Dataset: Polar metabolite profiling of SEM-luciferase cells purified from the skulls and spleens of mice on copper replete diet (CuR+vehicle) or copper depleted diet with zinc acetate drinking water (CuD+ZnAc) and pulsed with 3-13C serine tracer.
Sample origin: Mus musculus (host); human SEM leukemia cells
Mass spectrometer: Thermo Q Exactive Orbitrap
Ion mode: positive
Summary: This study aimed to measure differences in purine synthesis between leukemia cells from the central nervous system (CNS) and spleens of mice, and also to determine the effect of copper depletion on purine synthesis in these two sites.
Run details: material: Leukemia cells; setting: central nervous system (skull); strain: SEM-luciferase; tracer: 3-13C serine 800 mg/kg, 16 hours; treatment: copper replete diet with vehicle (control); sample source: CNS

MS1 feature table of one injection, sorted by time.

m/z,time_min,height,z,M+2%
709.930,6.84,3.1e5,-,-
212.163,6.84,3.1e5,-,-
118.090,6.84,2.9e5,-,-
113.070,6.84,2.3e5,-,-
220.115,6.84,2.2e5,-,-
165.113,6.84,2.1e5,-,-
166.070,6.84,2.1e5,-,-
118.082,6.84,2.1e5,-,-
126.066,6.84,1.9e5,-,-
313.131,6.84,1.9e5,-,-
686.958,6.84,1.9e5,-,-
116.076,6.84,1.8e5,-,-
196.096,6.84,1.6e5,-,-
324.276,6.84,1.3e5,-,-
214.142,6.84,1.2e5,-,-
204.085,6.86,7.2e5,-,-
172.132,6.86,7.0e5,-,-
147.022,6.86,3.4e5,-,-
198.148,6.86,2.9e5,-,-
205.189,6.86,2.6e5,-,-
582.978,6.86,2.0e5,-,-
224.974,6.86,2.0e5,-,-
279.109,6.86,1.8e5,-,-
750.375,6.86,1.7e5,-,-
832.083,6.86,1.6e5,-,-
424.340,6.86,1.6e5,-,-
256.169,6.86,1.5e5,-,-
714.944,6.86,1.5e5,-,-
136.111,6.86,1.4e5,-,-
631.956,6.86,1.4e5,-,-
291.002,6.88,9.4e5,-,-
213.014,6.88,5.4e5,-,-
609.974,6.88,5.2e5,-,-
483.023,6.88,3.8e5,-,-
560.008,6.88,3.7e5,-,-
324.002,6.88,3.7e5,-,-
170.117,6.88,3.2e5,-,-
292.997,6.88,3.1e5,-,-
186.075,6.88,3.0e5,-,-
344.074,6.88,2.6e5,-,-
472.211,6.88,2.2e5,-,-
137.065,6.88,1.6e5,-,-
246.175,6.88,1.6e5,-,-
242.170,6.88,1.5e5,-,-
347.081,6.88,1.5e5,-,-
530.980,6.88,1.4e5,-,-
200.183,6.88,1.3e5,-,-
538.026,6.90,1.1e6,1,-
300.983,6.90,1.1e6,-,-
350.104,6.90,1.1e6,1,-
270.035,6.90,9.9e5,-,-
209.001,6.90,7.0e5,-,-
298.991,6.90,6.7e5,-,-
200.164,6.90,3.9e5,-,-
302.232,6.90,3.8e5,-,-
138.054,6.90,3.6e5,-,-
155.010,6.90,3.3e5,-,-
304.990,6.90,3.1e5,-,-
164.994,6.90,3.0e5,-,-
212.210,6.90,3.0e5,-,-
202.179,6.90,2.4e5,-,-
325.021,6.90,1.8e5,-,-
401.092,6.90,1.8e5,-,-
210.059,6.90,1.5e5,-,-
194.084,6.90,1.4e5,-,-
126.054,6.90,1.4e5,-,-
565.022,6.92,7.8e5,1,-
334.019,6.92,4.3e5,-,-
362.952,6.92,4.1e5,-,-
569.029,6.92,2.1e5,-,-
365.088,6.92,2.0e5,-,-
230.170,6.92,1.5e5,-,-
158.117,6.92,1.4e5,-,-
140.010,6.94,1.2e6,-,-
291.012,6.94,9.6e5,-,-
515.057,6.94,4.7e5,-,-
366.120,6.94,2.7e5,-,-
247.041,6.94,2.3e5,-,-
537.038,6.94,2.3e5,-,-
211.017,6.94,1.9e5,-,-
118.122,6.94,1.7e5,-,-
610.976,6.94,1.4e5,-,-
157.133,6.94,1.3e5,-,-
136.039,6.94,1.2e5,-,-
305.099,6.96,6.9e5,-,-
181.008,6.96,6.4e5,-,-
438.075,6.96,4.7e5,-,-
324.994,6.96,4.4e5,-,-
224.109,6.96,3.7e5,-,-
431.359,6.96,3.3e5,-,-
229.953,6.96,3.3e5,-,-
428.105,6.96,3.1e5,-,-
211.945,6.96,2.8e5,-,-
836.585,6.96,2.0e5,-,-
228.118,6.96,1.6e5,-,-
364.120,6.96,1.6e5,-,-
280.153,6.96,1.4e5,-,-
384.130,6.98,6.6e5,-,-
445.357,6.98,6.3e5,-,-
193.158,6.98,3.0e5,-,-
